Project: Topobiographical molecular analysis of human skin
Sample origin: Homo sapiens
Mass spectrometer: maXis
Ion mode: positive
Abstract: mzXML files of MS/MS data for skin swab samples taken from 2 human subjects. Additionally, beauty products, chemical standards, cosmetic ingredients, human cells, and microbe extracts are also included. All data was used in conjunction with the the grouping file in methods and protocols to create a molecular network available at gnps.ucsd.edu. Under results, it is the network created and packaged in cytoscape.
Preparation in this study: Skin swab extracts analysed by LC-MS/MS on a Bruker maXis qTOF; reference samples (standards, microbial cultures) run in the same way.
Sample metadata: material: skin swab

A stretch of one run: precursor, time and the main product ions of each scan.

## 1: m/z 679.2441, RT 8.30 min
strong (>30%): 337.1025 365.1353 366.1385
medium (5-30%): 338.1064 339.1090 367.1415
weak (<5%): 104.9949 137.1256

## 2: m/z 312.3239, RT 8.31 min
strong (>30%): 312.3241
medium (5-30%): 105.0336 125.0953 149.0587 161.0566 181.1559 193.1544 232.1845 233.1519 275.2686 287.1029 293.2133 295.2140 297.1609
weak (<5%): 156.1393 310.1589

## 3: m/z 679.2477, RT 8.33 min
strong (>30%): 337.1035 365.1346
medium (5-30%): 338.1032 339.1094 366.1363 367.1422
weak (<5%): 419.2448

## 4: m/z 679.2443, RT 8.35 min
strong (>30%): 337.1031 365.1348
medium (5-30%): 338.1065 366.1375
weak (<5%): 177.0910 377.1913

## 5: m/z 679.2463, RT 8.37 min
strong (>30%): 337.1037 365.1351
medium (5-30%): 338.1082 366.1402
weak (<5%): 283.2621 365.1855 367.1391 368.1457 677.4590

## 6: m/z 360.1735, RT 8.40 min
strong (>30%): 105.0335 163.0746
medium (5-30%): 106.0359 164.0765
weak (<5%): 124.0744

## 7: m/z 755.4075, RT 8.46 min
strong (>30%): 365.1347 366.1375
medium (5-30%): 173.1496 228.1636 272.1928 367.1414 472.2679 503.3572 505.3396 577.6133 751.5770 751.6132
weak (<5%): 105.0315 117.0912 151.0739 167.0814 265.1365 359.2543 369.2562 407.3636 640.4738 753.5385

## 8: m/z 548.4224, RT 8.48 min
strong (>30%): 337.1068 539.9121 540.4156 548.4224
medium (5-30%): 115.0734 115.1091 173.1527 231.1909 232.2060 233.1716 243.1789 269.7159 272.1895 289.1410 295.2313 298.7438 338.1065 427.3148 533.4470 541.4240 542.3871 542.8990

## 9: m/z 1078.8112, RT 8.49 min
strong (>30%): 1078.8239
medium (5-30%): 129.0710 160.0337 173.1542 216.1106 337.1025 393.1886 417.0355 433.1028 480.8832 527.3577 645.9396 762.5397 792.2784 827.4627 937.0846 957.4976 989.2986 1012.6661 1019.6057 1062.8256 1066.5535

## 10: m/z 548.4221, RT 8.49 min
strong (>30%): 539.9125 540.4139 548.4244
medium (5-30%): 115.1102 117.0863 173.1536 231.1923 233.1729 269.7191 277.2133 289.2439 295.2231 296.2353 327.7578 337.1051 338.0976 529.3273 533.4548 540.9169 542.3890 542.8872 543.4007

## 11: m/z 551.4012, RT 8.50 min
strong (>30%): 539.9131 540.4186 542.3900 548.4253 548.9211 549.4274 551.4028
medium (5-30%): 115.1112 117.0905 173.1526 231.1889 241.1978 269.7154 277.2175 295.2235 298.7359 301.2151 330.7375 465.3675 540.9135 541.9161 542.8904

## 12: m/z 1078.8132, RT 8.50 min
strong (>30%): 1078.8168
medium (5-30%): 107.9612 115.1161 120.0854 162.0445 203.1019 220.9806 227.2096 231.1917 233.1786 320.9298 321.9885 331.1100 347.2748 365.2824 387.0510 458.8968 490.3465 631.3444 858.4122 933.1268 1075.7179

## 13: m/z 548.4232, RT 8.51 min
strong (>30%): 173.1541 539.9105 540.4146 548.4256
medium (5-30%): 115.1119 117.0907 214.1559 231.1943 233.1725 269.7173 270.2185 272.1984 295.2262 327.7625 330.2388 337.1011 338.1025 540.9172 542.3862 542.8909 543.3939 543.8916

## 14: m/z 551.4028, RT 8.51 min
strong (>30%): 539.9089 540.4130 542.3905 542.8928 548.9286 549.4297 551.4075
medium (5-30%): 117.0915 174.1583 214.1530 243.1713 270.2291 277.2193 289.2321 295.2216 464.3686 531.4196 533.4602 540.9138 543.3968 548.4272 549.3824

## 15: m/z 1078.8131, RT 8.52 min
strong (>30%): 1078.8203
medium (5-30%): 91.0555 128.9536 157.1220 165.0880 174.1540 177.0847 219.0725 228.1275 255.1399 289.2311 350.1222 365.1508 547.4654 586.2411 662.8547 704.8480 715.4442 1017.6574 1040.7461 1075.4279 1076.5822

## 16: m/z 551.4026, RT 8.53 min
strong (>30%): 539.9117 540.4098 540.9154 542.3857 548.4253 548.9261 549.4273 551.4061
medium (5-30%): 115.1129 117.0870 173.1543 231.1960 233.1703 269.7132 272.6949 295.2195 330.7411 337.0961 365.1339 369.2624 405.3135 542.8944

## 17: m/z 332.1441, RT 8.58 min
strong (>30%): 105.0330 149.0589
medium (5-30%): 150.0619
weak (<5%): 102.0537 106.0337 151.0929 259.2052 315.1366

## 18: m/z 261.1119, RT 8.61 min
strong (>30%): 261.1091
medium (5-30%): 134.9989 167.1381 207.1339 225.1497

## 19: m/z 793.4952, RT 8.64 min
strong (>30%): 365.1355
medium (5-30%): 125.0952 127.0418 141.0930 173.1464 218.1819 225.0720 227.1737 231.1918 251.2017 261.1131 337.1059 343.2188 366.1432 444.3756 507.4023 672.0338 701.0900 789.5110 790.5211 790.6454 793.5046

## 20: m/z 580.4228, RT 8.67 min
strong (>30%): 568.9313 569.4344 577.4442 577.9461 578.4513 580.4255
medium (5-30%): 115.1125 173.1525 217.1111 231.1905 232.1750 270.2150 272.1955 295.2135 335.2103 337.1068 365.1350 365.7838 427.2983 569.9340 571.4025 571.9115

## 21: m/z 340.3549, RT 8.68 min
strong (>30%): 163.0738 338.1054 340.3558
medium (5-30%): 105.0322
weak (<5%): 112.0816 127.1155 141.1140 163.0303 183.0389 198.1232 234.1878 325.2069 336.2959 337.0946 338.2164

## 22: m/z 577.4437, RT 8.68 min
strong (>30%): 568.9310 569.4343 577.4467
medium (5-30%): 115.1111 173.1534 174.1556 231.1955 233.1754 243.1766 261.1111 269.7147 298.7428 299.2271 319.1960 337.1035 338.1084 365.1357 369.2610 569.9313 571.4042 571.9065 572.4229

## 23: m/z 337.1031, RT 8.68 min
strong (>30%): 337.1028
weak (<5%): 135.0048 151.1000 155.9851 182.0156 198.8851 225.1553 236.9830 300.1978 319.1759 335.1763

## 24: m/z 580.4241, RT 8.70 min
strong (>30%): 173.1523 568.9322 569.4304 577.4453 577.9474 578.4509 580.4221
medium (5-30%): 115.1109 214.1559 231.1952 243.1722 267.1586 269.7202 272.1978 298.7431 311.2250 327.7545 337.1032 429.2771 569.9389 571.4069 571.9087

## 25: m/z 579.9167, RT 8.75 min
strong (>30%): 115.1122 117.0901 173.1522 175.1348 214.1550
medium (5-30%): 101.0918 185.1327 231.1917 233.1724 243.1754 251.1870 267.1554 269.7183 272.1949 289.2399 290.2323 307.2466 347.2807 388.2758 560.5001 571.4064 579.9231

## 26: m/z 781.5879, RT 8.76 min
strong (>30%): 231.1956 365.1344 366.1412 781.5909
medium (5-30%): 111.0790 115.1122 177.1428 214.1566 226.0989 337.1035 338.1024 371.8008 473.4347 555.4485 606.5251 735.7509 763.1155 773.0942 778.6516 779.2665 779.5544 779.6596

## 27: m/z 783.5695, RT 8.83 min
strong (>30%): 365.1335 780.5928 781.0948 781.5901 783.5733
medium (5-30%): 101.1020 173.1508 231.1938 248.2361 278.2552 289.2340 327.7652 337.1068 366.1373 371.2306 429.2859 472.8561 750.5844 769.6025 775.5797 779.4825 780.5319

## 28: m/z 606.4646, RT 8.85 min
strong (>30%): 365.1360 598.9540 606.4691
medium (5-30%): 115.1112 173.1557 214.1569 233.1716 239.1521 255.2259 261.1092 267.1534 356.7692 366.1423 385.8005 445.3611 449.7522 597.9570 598.4523 600.4520 601.4348 601.9370 604.4192

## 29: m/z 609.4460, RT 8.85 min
strong (>30%): 423.3598 424.3609 597.9547 606.4671 606.9673 607.4676 609.4445
medium (5-30%): 115.1083 173.1487 231.2009 265.1370 267.1585 267.2138 273.1417 337.1015 365.1370 405.3506 425.3578 447.2974 598.4517 600.4243 600.9180

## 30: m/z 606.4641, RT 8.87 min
strong (>30%): 606.4647
medium (5-30%): 173.1518 231.1905 261.1101 267.1551 269.7168 337.1010 365.1336 366.1409 423.3629 597.9522 598.4560 598.9560 604.4337
weak (<5%): 115.1107 265.1487 327.7556 367.1372 429.2744 599.4692 600.4327 601.4298

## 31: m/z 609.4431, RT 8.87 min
strong (>30%): 423.3615 424.3645 606.4670 606.9688 607.4681 609.4453
medium (5-30%): 115.1098 117.0903 173.1508 231.1959 267.1542 269.7200 327.7592 328.7697 347.2772 365.1331 405.3497 597.9492 598.4535 598.9570 599.4623 600.4274

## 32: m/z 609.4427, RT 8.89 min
strong (>30%): 597.9545 606.4671 606.9688 609.4473
medium (5-30%): 115.1111 117.0901 173.1531 214.1546 231.1952 267.1556 270.2175 301.2121 327.7620 423.3618 576.2474 598.4556 598.9573 600.4391 600.9255 601.4313 601.9317 607.4698

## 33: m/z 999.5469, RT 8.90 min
strong (>30%): 337.1026
medium (5-30%): 338.1065 685.4330 686.4359
weak (<5%): 122.0827 133.9867 153.0566 271.0852 301.0046 308.8994 333.0156 337.2265 339.1098 346.7895 397.3943 659.4573 663.4564 700.4739 713.4673 894.5320 910.8149 997.7297

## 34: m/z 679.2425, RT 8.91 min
strong (>30%): 337.1034 365.1355 366.1374
medium (5-30%): 327.0793 338.1076 383.1410 439.2029 495.2635 663.4558 664.4557
weak (<5%): 367.1404 384.1384 440.2077 665.4529

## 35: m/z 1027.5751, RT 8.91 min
strong (>30%): 365.1353
medium (5-30%): 366.1368 685.4362 686.4346
weak (<5%): 367.1447 664.4510 687.4420

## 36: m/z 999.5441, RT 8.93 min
strong (>30%): 337.1026
medium (5-30%): 335.1806 338.1086 496.2610 664.4449 685.4344 686.4414
weak (<5%): 339.1133 687.4445 997.7221 999.5493

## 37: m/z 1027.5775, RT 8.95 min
strong (>30%): 365.1346
medium (5-30%): 243.1011 366.1388 367.1433 685.4360 686.4444
weak (<5%): 496.2610 664.4591 1027.5792

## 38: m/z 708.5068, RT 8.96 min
strong (>30%): 365.1350
medium (5-30%): 327.0783 366.1380 383.1406 439.2035 495.2704 663.4506 664.4554 708.5123
weak (<5%): 367.1432

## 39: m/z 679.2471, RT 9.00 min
strong (>30%): 337.1033 365.1348
medium (5-30%): 327.0754 338.1071 366.1375 367.1376 383.1363 439.2010 663.4525 664.4548
weak (<5%): 665.4571

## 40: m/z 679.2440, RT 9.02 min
strong (>30%): 337.1031 365.1345
medium (5-30%): 338.1061 366.1357 663.4509
weak (<5%): 327.0773 383.1379 664.4570

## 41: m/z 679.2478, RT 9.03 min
strong (>30%): 337.1040 365.1352
medium (5-30%): 338.1073 366.1369 663.4515
weak (<5%): 367.1422 439.2024 664.4549

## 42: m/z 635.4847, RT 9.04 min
strong (>30%): 635.4875
medium (5-30%): 115.1121 117.0878 141.1210 215.1559 262.2580 280.1818 289.2323 293.1371 337.1039 338.1010 356.7715 365.1322 366.1513 413.3167 482.8645 511.8589 571.4373 605.0576 626.9698 630.4528 632.5248

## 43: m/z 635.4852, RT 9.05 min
strong (>30%): 635.4859
medium (5-30%): 115.1096 116.1144 117.0890 173.1522 175.1339 211.0937 214.1571 323.1728 325.2002 337.1040 338.1011 365.1308 413.3693 414.8151 617.4612 626.9766 627.4760 627.9652 633.4271
weak (<5%): 243.1718 554.8729

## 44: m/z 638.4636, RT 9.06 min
strong (>30%): 635.4855 635.9907 636.4950 638.4662
medium (5-30%): 115.1109 117.0920 173.1517 289.2324 293.1269 327.7607 337.1015 365.1423 366.1370 383.2118 412.3634 473.3790 626.9749 627.4771 627.9805 629.9551 630.4683 630.9547

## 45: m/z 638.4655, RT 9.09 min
strong (>30%): 635.4877 635.9898 636.4910 638.4691
medium (5-30%): 115.1112 173.1523 175.1325 231.1923 233.1725 325.1926 337.1032 347.2781 626.9777 627.4765 627.9769 629.4548 629.9619 630.4540
weak (<5%): 241.1978 270.2136 272.1994 365.1380

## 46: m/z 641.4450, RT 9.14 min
strong (>30%): 637.9656 638.4679 638.9698
medium (5-30%): 365.1335 629.4526 629.9503 639.4666 641.4482
weak (<5%): 117.0892 173.1526 185.1344 214.1542 231.1911 243.1761 272.1990 337.1069 429.2798 487.3381 630.4551 637.4943 637.8972

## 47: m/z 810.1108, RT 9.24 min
strong (>30%): 283.2594 810.1119
medium (5-30%): 133.0889 173.1523 271.2587 296.1573 301.0735 337.1073 362.9150 365.1325 366.1355 377.1932 496.9412 593.1160 684.4129 741.5384 762.9348 777.6010 795.5328 806.1511 808.5005 808.5978

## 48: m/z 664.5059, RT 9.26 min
strong (>30%): 664.5109
medium (5-30%): 115.1118 153.0837 173.1539 175.1087 175.1329 231.1943 233.1797 269.7155 298.7427 322.8952 336.7704 337.1035 353.0771 365.1376 656.0020 656.4959 656.9965 657.2975 661.5026 662.4616 662.4940

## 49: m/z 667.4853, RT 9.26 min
strong (>30%): 664.5095 665.0084 665.5126 667.4882
medium (5-30%): 115.1101 133.1044 173.1517 231.1972 299.2377 325.2004 327.7577 337.1068 351.2155 353.0734 365.1359 366.1453 367.1470 539.4382 655.9932 656.4946 658.4754 663.5461

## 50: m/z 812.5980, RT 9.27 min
strong (>30%): 173.1530 809.6185 810.1191 810.6131 812.5907
medium (5-30%): 113.1324 115.1110 117.0922 158.1204 214.1568 231.1949 233.1728 283.2602 291.2204 310.2812 365.1326 507.3405 601.4246 617.9037 773.5814 808.6999 809.1895

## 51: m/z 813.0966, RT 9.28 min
strong (>30%): 173.1521 365.1334 809.6146 810.1143 810.6168 811.1171 813.0941
medium (5-30%): 80.9935 151.1122 156.1142 175.1321 231.1924 233.1770 269.7315 275.1625 302.8249 367.2758 386.3000 454.9101 809.1080 809.4885 811.4990

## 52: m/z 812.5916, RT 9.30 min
strong (>30%): 809.6151 810.1149 810.6139 812.5941
medium (5-30%): 99.0810 115.0734 115.1131 173.1537 175.1336 231.1946 233.1722 283.2629 365.1366 429.2552 429.2840 469.2397 593.9202 670.4542 776.2989 809.5062 809.7457 810.0355

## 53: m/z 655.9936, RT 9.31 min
strong (>30%): 115.1129 173.1518 231.1945 269.7198 337.1043 338.1078 339.1118 655.9978
medium (5-30%): 175.1299 205.1159 214.1541 251.1843 298.7378 301.2142 309.2195 311.1787 327.7555 336.7671 401.2217 405.3328 653.5140 654.4626

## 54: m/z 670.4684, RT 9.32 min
strong (>30%): 666.9883 667.4885 667.9902
medium (5-30%): 658.4739 668.4937 670.4735
weak (<5%): 173.1508 214.1556 272.1961 366.1430 429.2786

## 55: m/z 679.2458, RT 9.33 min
strong (>30%): 337.1041 365.1355
medium (5-30%): 338.1068 366.1387

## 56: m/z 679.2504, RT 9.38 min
strong (>30%): 337.1042 365.1358
medium (5-30%): 338.1080 366.1393
weak (<5%): 367.1394

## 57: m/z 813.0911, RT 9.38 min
strong (>30%): 809.6140 810.1179 810.6203 813.0979
medium (5-30%): 115.1096 117.0912 173.1532 231.1942 233.1702 283.2641 284.2665 285.2634 289.2374 337.1048 365.1353 427.2933 472.8694 718.5278 801.5920 810.4618 810.6906 811.1192

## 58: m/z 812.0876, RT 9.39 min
strong (>30%): 809.6140 810.1158 812.0934
medium (5-30%): 115.1105 173.1532 175.1323 233.1720 283.2607 365.1348 808.6846
weak (<5%): 117.0900 174.1569 231.1927 232.1827 289.2359 301.2199 337.1014 344.1588 347.2794 366.1408 775.5613 809.1180

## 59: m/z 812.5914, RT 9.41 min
strong (>30%): 809.6167 810.1179 810.6162 812.5983
medium (5-30%): 115.1112 117.0910 173.1533 233.1745 283.2607 365.1333
weak (<5%): 108.0812 174.1582 231.1940 284.2666 337.1036 356.7797 366.1350 367.1459 801.0983 802.1169 808.8714

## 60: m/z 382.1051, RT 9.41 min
strong (>30%): 139.0390 141.1167 243.9359 284.9009 295.1631 314.9948 315.1934 321.1227 329.2429 337.0994 339.0991 340.2606 367.2730

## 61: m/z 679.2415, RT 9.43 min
strong (>30%): 337.1042 365.1349
medium (5-30%): 338.1071 366.1381 367.1395
weak (<5%): 339.1075

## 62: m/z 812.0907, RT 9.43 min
strong (>30%): 809.6151 810.1165 812.0916
medium (5-30%): 115.1125 117.0909 173.1524 175.1308 231.1957 233.1767 283.2625 284.2674 285.2613 319.2547 337.1063 366.1340 387.2677 801.1088 801.6065 809.4692 809.6868
weak (<5%): 174.1528 311.2265

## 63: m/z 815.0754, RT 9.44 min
strong (>30%): 812.0925 812.5956 813.0944 815.0709
medium (5-30%): 115.1093 173.1503 174.1578 231.2014 233.1830 243.1720 270.2220 284.2616 289.2360 298.7361 365.1415 369.2602 385.8046 811.1204 811.6214 813.0066 813.1559 813.4488
